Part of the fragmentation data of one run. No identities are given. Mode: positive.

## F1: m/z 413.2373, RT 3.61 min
|m/z|intensity [%]|
|:-:|:-:|
|103.043|100|
|133.090|67|
|351.117|50|
|196.061|37|
|177.113|35|
|319.098|27|
|136.042|23|
|241.120|22|
|301.081|21|
|255.089|17|
|184.066|16|
|147.063|15|
|215.081|14|
|214.068|14|
|103.080|14|
|235.120|13|
|352.129|13|
|207.121|13|
|413.235|13|
|159.111|12|
|114.075|12|
|191.093|12|
|163.106|11|
|228.095|11|
|138.057|11|
|351.044|11|
|131.068|11|
|166.052|10|
|305.122|10|
|273.103|10|
|158.076|10|
|175.103|10|
|219.118|10|
|229.122|9|
|337.090|9|
|227.120|9|

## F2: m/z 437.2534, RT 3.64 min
|m/z|intensity [%]|
|:-:|:-:|
|103.043|100|
|133.088|36|
|147.067|24|
|177.113|16|
|235.115|10|
|191.096|9|
|207.124|8|
|175.100|8|
|239.145|8|
|131.074|8|
|163.103|8|
|227.112|7|
|323.171|7|
|103.076|6|
|104.054|6|
|263.151|6|
|259.047|6|
|196.171|5|
|102.073|5|
|301.114|5|
|236.133|5|
|299.096|4|
|134.096|4|
|221.128|4|
|156.083|4|
|124.079|4|
|121.099|4|
|147.046|4|
|106.068|4|
|279.127|4|
|114.068|4|
|210.085|4|
|283.174|4|
|184.083|4|
|435.167|3|
|317.109|3|

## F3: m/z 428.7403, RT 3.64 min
|m/z|intensity [%]|
|:-:|:-:|
|103.043|100|
|133.087|48|
|177.114|27|
|191.093|14|
|227.115|13|
|427.222|13|
|103.076|12|
|427.183|12|
|175.091|11|
|131.075|11|
|267.142|10|
|114.071|9|
|210.091|9|
|373.066|9|
|199.085|8|
|163.086|8|
|147.063|8|
|207.111|8|
|353.118|8|
|252.100|8|
|255.109|7|
|412.083|7|
|392.107|7|
|182.080|7|
|410.243|7|
|173.086|7|
|337.122|7|
|233.185|7|
|414.125|7|
|194.091|7|
|240.103|7|
|235.107|7|
|101.115|7|
|184.109|7|
|221.142|7|
|111.073|7|

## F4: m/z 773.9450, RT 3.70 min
|m/z|intensity [%]|
|:-:|:-:|
|462.265|100|
|480.276|44|
|498.286|30|
|463.269|29|
|337.251|15|
|481.279|13|
|516.297|12|
|499.290|9|
|464.266|9|
|482.277|4|
|338.255|4|
|517.300|4|
|500.287|3|
|319.240|3|

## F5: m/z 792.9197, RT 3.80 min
|m/z|intensity [%]|
|:-:|:-:|
|462.265|100|
|463.269|32|
|480.276|32|
|337.250|22|
|498.287|14|
|500.213|12|
|481.281|9|
|464.265|9|
|554.246|7|
|499.289|5|
|338.253|5|
|518.229|5|
|319.245|4|
|516.304|4|
|501.214|3|
|555.253|3|
|482.278|2|
|227.147|2|
|500.288|2|

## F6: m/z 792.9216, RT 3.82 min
|m/z|intensity [%]|
|:-:|:-:|
|462.266|100|
|480.276|33|
|463.268|31|
|337.250|20|
|498.288|13|
|500.214|12|
|481.279|9|
|464.267|8|
|554.250|7|
|338.253|5|
|499.292|4|
|518.224|4|
|516.298|4|
|319.240|4|
|501.218|3|
|482.277|3|
|555.248|2|

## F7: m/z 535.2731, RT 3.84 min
|m/z|intensity [%]|
|:-:|:-:|
|462.266|100|
|337.252|34|
|463.268|32|
|500.213|22|
|518.226|13|
|338.255|11|
|464.268|10|
|319.240|10|
|480.278|9|
|126.026|8|
|227.143|8|
|208.065|8|
|501.220|6|
|213.166|4|
|481.245|4|
|519.223|4|
|320.244|4|
|227.179|3|
|481.277|3|
|209.133|3|
|199.148|3|
|502.209|3|
|498.290|3|
|484.241|2|
|502.257|2|
|241.193|2|
|520.224|2|
|148.007|2|

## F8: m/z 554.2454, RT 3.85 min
|m/z|intensity [%]|
|:-:|:-:|
|554.245|100|
|536.229|12|
|518.225|4|
|537.240|3|
|538.233|2|
|500.205|2|
|519.209|1|
|519.246|1|
|184.078|1|

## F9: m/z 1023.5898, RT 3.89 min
|m/z|intensity [%]|
|:-:|:-:|
|462.265|100|
|498.286|94|
|480.276|92|
|516.298|65|
|499.293|35|
|481.280|30|
|463.268|26|
|517.300|21|
|464.273|19|
|1013.579|16|
|482.280|15|
|500.290|10|
|1014.597|9|
|337.251|7|
|1015.590|7|
|518.293|6|
|465.268|4|
|483.284|4|
|462.142|3|
|1016.592|3|
|997.577|2|
|501.283|2|
|499.197|2|
|1017.587|2|

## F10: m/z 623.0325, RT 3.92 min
|m/z|intensity [%]|
|:-:|:-:|
|540.006|100|
|623.030|97|
|477.988|40|
|558.016|33|
|393.971|22|
|475.994|20|
|455.986|18|
|415.971|14|
|413.977|13|
|541.009|12|
|331.953|10|
|351.959|8|
|289.945|7|
|457.983|6|
|478.990|5|
|269.937|5|
|290.930|5|
|353.953|4|
|416.960|4|
|373.960|4|
|539.896|4|
|395.968|4|
|333.948|4|

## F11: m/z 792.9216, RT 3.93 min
|m/z|intensity [%]|
|:-:|:-:|
|462.266|100|
|480.277|34|
|463.268|32|
|337.251|19|
|498.287|15|
|500.214|13|
|481.280|11|
|464.267|9|
|554.245|6|
|518.224|6|
|338.256|5|
|501.219|5|
|499.288|4|
|319.240|4|
|516.294|4|
|482.277|3|
|555.249|2|

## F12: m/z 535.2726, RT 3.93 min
|m/z|intensity [%]|
|:-:|:-:|
|462.265|100|
|463.269|33|
|337.251|33|
|500.214|29|
|518.222|17|
|464.268|10|
|319.241|10|
|501.216|9|
|480.277|9|
|338.254|9|
|227.145|7|
|208.066|7|
|126.023|6|
|519.228|5|
|481.245|4|
|213.163|4|
|209.133|4|
|502.213|3|
|199.148|3|
|320.246|2|
|227.180|2|
|465.272|2|
|159.117|2|

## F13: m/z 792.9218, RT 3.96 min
|m/z|intensity [%]|
|:-:|:-:|
|462.265|100|
|480.276|38|
|463.268|29|
|337.251|21|
|498.287|17|
|500.214|14|
|481.279|13|
|464.266|9|
|554.246|6|
|338.256|6|
|518.224|6|
|499.289|5|
|319.241|5|
|516.295|4|
|482.277|4|
|501.217|4|
|126.026|2|
|227.146|2|
|555.251|2|

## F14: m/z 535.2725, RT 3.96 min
|m/z|intensity [%]|
|:-:|:-:|
|462.265|100|
|337.251|34|
|463.270|33|
|500.212|29|
|518.224|21|
|480.276|12|
|501.217|10|
|464.266|10|
|319.240|9|
|126.024|9|
|338.252|9|
|208.065|7|
|227.143|7|
|519.226|6|
|481.277|5|
|209.133|4|
|199.149|3|
|213.163|3|
|520.228|3|
|320.245|3|
|502.209|3|
|159.119|3|
|227.180|2|
|484.248|2|
|368.185|2|
|465.271|2|
|498.283|2|
|352.156|2|

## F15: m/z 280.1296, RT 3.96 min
|m/z|intensity [%]|
|:-:|:-:|
|272.982|100|
|234.148|37|
|199.989|35|
|186.142|30|
|145.105|29|
|171.115|26|
|222.981|25|
|185.136|24|
|218.001|24|
|272.931|23|
|172.118|22|
|95.088|21|
|158.110|21|
|183.115|20|
|131.090|19|
|198.145|19|
|105.075|18|
|236.958|18|
|254.194|17|
|211.152|16|
|213.163|16|
|199.146|16|
|239.181|16|
|253.998|16|
|160.126|15|
|157.106|15|
|197.140|15|
|254.972|15|
|107.089|14|
|144.091|14|
|237.168|14|

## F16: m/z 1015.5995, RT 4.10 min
|m/z|intensity [%]|
|:-:|:-:|
|462.266|100|
|464.280|91|
|480.276|44|
|463.268|29|
|465.285|28|
|498.289|24|
|337.252|17|
|482.289|15|
|481.281|14|
|522.284|10|
|516.295|9|
|466.282|8|
|499.290|8|
|500.298|6|
|965.508|5|
|523.283|5|
|483.290|4|
|339.263|3|
|504.274|3|
|338.255|3|
|966.517|3|
|524.290|3|
|517.304|3|
|486.270|2|

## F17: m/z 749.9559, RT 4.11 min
|m/z|intensity [%]|
|:-:|:-:|
|464.281|100|
|465.284|30|
|482.292|12|
|466.282|9|
|339.268|4|
|483.293|3|
|201.166|2|

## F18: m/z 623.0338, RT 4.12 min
|m/z|intensity [%]|
|:-:|:-:|
|623.032|100|
|540.006|94|
|477.988|34|
|558.018|31|
|475.993|21|
|455.985|19|
|393.968|19|
|415.973|15|
|413.974|13|
|541.004|11|
|331.953|10|
|351.958|9|
|457.980|6|
|289.941|6|
|333.949|4|
|395.967|4|
|559.022|4|
|478.995|4|
|290.926|4|
|269.939|4|
|329.959|3|

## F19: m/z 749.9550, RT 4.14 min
|m/z|intensity [%]|
|:-:|:-:|
|464.281|100|
|465.284|31|
|482.292|13|
|466.281|9|
|339.268|4|
|483.294|3|
|500.304|2|

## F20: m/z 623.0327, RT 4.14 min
|m/z|intensity [%]|
|:-:|:-:|
|623.032|100|
|540.006|97|
|477.989|43|
|558.016|37|
|475.992|26|
|393.968|25|
|455.989|19|
|413.973|14|
|541.010|14|
|415.971|13|
|331.952|12|
|351.960|9|
|289.946|8|
|457.985|7|
|353.957|7|
|478.987|6|
|333.942|5|
|291.937|5|
|329.960|5|
|395.960|4|
|287.948|4|
|373.965|4|
|290.927|4|
|414.962|4|
|559.022|4|
|125.996|4|
|411.982|4|

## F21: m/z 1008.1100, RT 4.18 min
|m/z|intensity [%]|
|:-:|:-:|
|464.282|100|
|500.302|80|
|482.292|55|
|522.285|41|
|465.284|37|
|501.305|24|
|466.283|19|
|483.295|18|
|467.284|13|
|999.606|13|
|523.286|12|
|502.306|10|
|484.294|10|
|1000.613|10|
|498.287|9|
|462.269|8|
|480.277|7|
|503.306|7|
|516.295|6|
|504.277|6|
|468.285|6|
|1001.613|5|
|485.295|5|
|499.289|3|
|524.295|3|
|481.279|2|
|463.272|2|

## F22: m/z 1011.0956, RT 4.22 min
|m/z|intensity [%]|
|:-:|:-:|
|464.281|100|
|500.302|71|
|482.292|48|
|522.287|39|
|465.285|29|
|501.305|21|
|483.294|13|
|523.287|13|
|462.267|12|
|999.608|12|
|480.275|11|
|498.285|10|
|466.280|9|
|1000.610|8|
|502.304|6|
|484.292|4|
|516.291|4|
|1001.607|4|
|524.286|3|
|504.275|3|
|467.284|2|

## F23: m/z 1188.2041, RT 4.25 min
|m/z|intensity [%]|
|:-:|:-:|
|500.302|100|
|464.280|66|
|482.291|44|
|999.606|39|
|501.306|32|
|1000.610|24|
|465.284|17|
|483.296|15|
|1001.608|13|
|502.303|11|
|466.284|7|
|484.294|5|
|1002.610|5|

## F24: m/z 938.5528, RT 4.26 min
|m/z|intensity [%]|
|:-:|:-:|
|464.281|100|
|500.302|50|
|482.291|38|
|465.285|29|
|501.309|17|
|483.295|11|
|466.284|8|
|502.301|5|
|484.292|3|

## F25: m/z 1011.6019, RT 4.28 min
|m/z|intensity [%]|
|:-:|:-:|
|464.281|100|
|500.302|81|
|522.287|57|
|482.290|44|
|465.286|30|
|501.308|26|
|523.290|17|
|483.296|16|
|462.267|15|
|999.607|14|
|498.285|13|
|1000.605|11|
|480.279|11|
|502.307|8|
|466.285|8|
|516.300|6|
|1001.607|5|
|504.273|5|
|524.287|5|
|484.287|4|
|499.290|3|
|463.271|3|
|397.265|2|
|522.161|2|

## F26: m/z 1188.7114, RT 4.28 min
|m/z|intensity [%]|
|:-:|:-:|
|500.303|100|
|464.284|67|
|482.294|46|
|501.306|32|
|999.610|30|
|465.286|20|
|483.288|17|
|1000.611|16|
|502.308|11|
|1001.613|8|
|1002.617|6|
|466.283|6|
|484.292|5|
|361.207|5|
|1003.600|3|
|522.291|3|
|482.184|3|
|500.184|3|
|503.299|2|
|1038.520|2|
|999.460|2|
|482.149|2|
|999.379|2|

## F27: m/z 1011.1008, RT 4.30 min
|m/z|intensity [%]|
|:-:|:-:|
|464.282|100|
|500.301|76|
|522.286|60|
|482.291|50|
|465.284|26|
|501.307|24|
|483.296|14|
|523.287|14|
|999.612|12|
|462.268|11|
|498.289|11|
|466.285|10|
|1000.613|9|
|480.278|9|
|502.302|8|
|516.295|5|
|1001.609|5|
|484.292|5|
|524.283|4|
|504.275|4|
|463.265|3|

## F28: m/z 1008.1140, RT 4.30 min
|m/z|intensity [%]|
|:-:|:-:|
|464.281|100|
|500.302|91|
|522.286|56|
|482.292|53|
|465.285|36|
|501.303|28|
|466.283|19|
|483.297|19|
|999.610|17|
|523.292|14|
|502.305|12|
|467.283|11|
|1000.611|10|
|484.294|10|
|503.306|8|
|498.288|6|
|462.265|5|
|1001.606|5|
|485.295|5|
|504.279|4|
|468.284|4|
|480.275|4|
|516.297|4|
|524.285|4|
|486.281|3|
|500.183|2|
|505.276|2|

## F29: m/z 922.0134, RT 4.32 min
|m/z|intensity [%]|
|:-:|:-:|
|922.018|100|
|464.284|43|
|403.163|18|
|465.279|9|
|385.155|7|
|482.298|6|
|404.167|5|
|464.205|4|
|466.289|4|
|789.989|3|
|339.266|3|
|500.310|3|
|677.996|2|
|421.181|2|
|500.264|2|
|677.953|2|
|483.315|2|
|298.112|2|
|135.119|1|
|423.207|1|
|403.079|1|
|208.069|1|
|216.181|1|
|482.216|1|
|466.226|1|
|679.000|1|
|405.169|1|
|169.104|1|
|212.095|1|
|354.172|1|
|904.491|1|
|203.121|1|
|126.026|1|
|316.143|1|
|176.151|1|
|888.496|1|

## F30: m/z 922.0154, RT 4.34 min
|m/z|intensity [%]|
|:-:|:-:|
|922.018|100|
|464.283|40|
|403.165|35|
|465.287|10|
|404.170|8|
|385.151|8|
|466.270|4|
|482.301|3|
|298.103|3|
|386.154|3|
|483.293|2|
|339.260|2|
|789.993|2|
|405.164|2|
|500.303|2|
|312.100|2|
|464.194|2|
|790.989|2|
|467.289|2|
|299.106|1|
|421.176|1|
|500.269|1|
|501.322|1|
|677.974|1|
|203.147|1|
|386.126|1|
|354.191|1|
|215.177|1|
|243.166|1|
|387.150|1|
|522.282|1|
|789.830|1|
|291.134|1|
|423.185|1|
|423.220|1|
|164.065|1|

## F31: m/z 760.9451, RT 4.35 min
|m/z|intensity [%]|
|:-:|:-:|
|464.282|100|
|522.284|60|
|465.283|29|
|523.287|18|
|504.275|17|
|500.303|11|
|482.289|11|
|486.261|8|
|466.285|8|
|339.267|6|
|505.275|6|
|397.271|6|
|462.266|5|
|524.287|5|
|483.292|5|
|480.270|4|
|501.302|3|
|487.268|3|
|522.158|3|
|506.280|3|
|126.025|2|
|398.270|2|
|484.275|2|
|498.287|2|

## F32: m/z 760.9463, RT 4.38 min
|m/z|intensity [%]|
|:-:|:-:|
|464.281|100|
|522.284|63|
|465.284|28|
|504.273|25|
|523.291|21|
|482.292|15|
|500.302|12|
|486.266|9|
|466.284|9|
|462.265|7|
|505.274|7|
|524.290|6|
|397.267|6|
|483.298|5|
|339.269|5|
|464.180|4|
|487.270|4|
|480.278|4|
|501.299|4|
|463.277|3|
|354.174|2|

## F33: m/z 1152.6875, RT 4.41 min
|m/z|intensity [%]|
|:-:|:-:|
|464.281|100|
|465.285|32|
|500.302|26|
|482.291|24|
|466.281|10|
|501.307|8|
|483.297|8|
|502.296|3|
|484.290|3|

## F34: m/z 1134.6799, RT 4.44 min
|m/z|intensity [%]|
|:-:|:-:|
|464.281|100|
|465.285|29|
|482.294|19|
|500.303|16|
|466.283|9|
|483.296|6|
|501.305|5|
|339.266|3|

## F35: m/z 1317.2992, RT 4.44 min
|m/z|intensity [%]|
|:-:|:-:|
|500.304|100|
|999.605|42|
|464.282|41|
|482.295|41|
|501.307|30|
|1000.612|22|
|465.284|17|
|1001.604|11|
|483.296|9|
|502.301|9|
|484.300|5|
|1002.615|4|
|466.276|3|

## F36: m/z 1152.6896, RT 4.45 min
|m/z|intensity [%]|
|:-:|:-:|
|464.282|100|
|465.287|37|
|482.293|30|
|500.303|25|
|466.282|14|
|462.274|10|
|483.300|9|
|501.309|9|
|522.283|6|
|339.268|5|
|465.196|4|
|482.234|4|
|467.287|4|
|484.293|3|
|480.265|3|
|522.240|3|
|502.300|3|
|463.265|3|
|464.142|3|
|504.280|2|
|483.240|2|

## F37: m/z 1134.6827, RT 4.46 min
|m/z|intensity [%]|
|:-:|:-:|
|464.281|100|
|465.285|25|
|482.291|22|
|500.301|15|
|466.285|8|
|501.305|5|
|483.297|5|
|339.262|3|

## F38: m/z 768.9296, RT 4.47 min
|m/z|intensity [%]|
|:-:|:-:|
|464.281|100|
|465.281|29|
|482.295|11|
|522.289|10|
|466.273|8|
|500.306|7|
|339.265|7|
|464.190|6|
|538.271|6|
|502.222|5|
|523.288|3|
|462.273|3|
|501.308|3|
|483.284|3|
|467.279|3|
|544.264|3|
|321.260|2|
|500.242|2|
|503.244|2|
|397.266|2|

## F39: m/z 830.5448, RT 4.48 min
|m/z|intensity [%]|
|:-:|:-:|
|464.283|100|
|465.286|28|
|329.151|10|
|466.279|10|
|339.271|8|
|482.293|7|
|500.308|5|
|339.223|3|
|483.303|3|
|208.065|2|
|340.268|2|
|746.987|2|
|467.262|2|
|243.192|2|
|215.189|2|
|330.154|2|
|321.250|2|
|464.110|2|

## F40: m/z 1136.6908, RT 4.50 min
|m/z|intensity [%]|
|:-:|:-:|
|464.280|100|
|465.286|33|
|500.302|24|
|482.290|22|
|483.295|8|
|466.286|7|
|501.302|6|
|339.268|3|
|502.304|2|
|464.162|2|

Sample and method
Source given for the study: animalia
Instrument: maXis
Preparation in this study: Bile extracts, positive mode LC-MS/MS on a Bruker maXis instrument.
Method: positive mode LC-MS/MS, maXis
Material: bile
Data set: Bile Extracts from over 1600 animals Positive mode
